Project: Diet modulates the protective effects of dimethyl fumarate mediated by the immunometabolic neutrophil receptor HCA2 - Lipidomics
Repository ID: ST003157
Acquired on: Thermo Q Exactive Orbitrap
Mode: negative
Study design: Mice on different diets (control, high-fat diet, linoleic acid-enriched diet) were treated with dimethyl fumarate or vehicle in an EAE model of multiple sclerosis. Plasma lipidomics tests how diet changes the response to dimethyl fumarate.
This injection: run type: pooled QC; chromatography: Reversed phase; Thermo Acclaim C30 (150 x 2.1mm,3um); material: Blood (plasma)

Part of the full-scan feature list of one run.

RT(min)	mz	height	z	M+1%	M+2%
13.86	1604.869	7.8e5	1	95	47
13.86	1672.858	3.5e5	1	100	43
13.86	1469.397	2.2e5	1	40	-
13.86	1537.382	2.2e5	1	49	-
13.86	1503.389	1.8e5	1	59	-
13.86	1740.846	1.6e5	1	93	47
13.86	1503.893	1.6e5	-	-	-
13.86	1571.375	1.4e5	1	56	-
13.86	962.720	1.3e5	1	58	-
13.86	926.919	1.2e5	2	72	-
13.86	1571.880	1.1e5	-	-	-
13.86	1550.896	1.1e5	1	70	-
13.86	1605.368	1.1e5	1	44	-
13.86	1136.862	9.3e4	1	68	-
13.86	1470.092	8.0e4	-	-	-
13.86	1639.364	7.7e4	-	-	-
13.86	892.924	7.3e4	2	93	-
13.86	972.617	7.2e4	-	-	-
13.86	1808.834	6.6e4	1	84	53
13.86	762.569	6.5e4	-	-	-
13.86	1387.568	6.1e4	1	65	-
13.86	1618.888	5.7e4	1	95	-
13.86	1129.630	5.3e4	1	51	-
13.86	1594.839	4.9e4	1	96	-
13.86	2351.512	4.6e4	-	-	-
13.86	367.225	4.3e4	-	-	-
13.86	1662.829	4.1e4	1	80	-
13.86	1156.783	3.8e4	-	-	-
13.86	1687.882	3.7e4	-	-	-
13.86	1526.853	3.6e4	-	-	-
13.86	1876.821	3.5e4	1	127	-
13.90	610.581	5.3e5	1	41	10
13.90	878.654	4.6e5	1	55	42
13.90	956.670	4.4e5	1	60	16
13.90	857.680	3.9e5	1	41	-
13.90	656.587	2.8e5	1	50	-
13.90	1008.722	2.5e5	1	63	24
13.90	905.673	2.1e5	1	49	-
13.90	925.668	1.2e5	1	52	-
13.90	1024.659	1.1e5	1	56	-
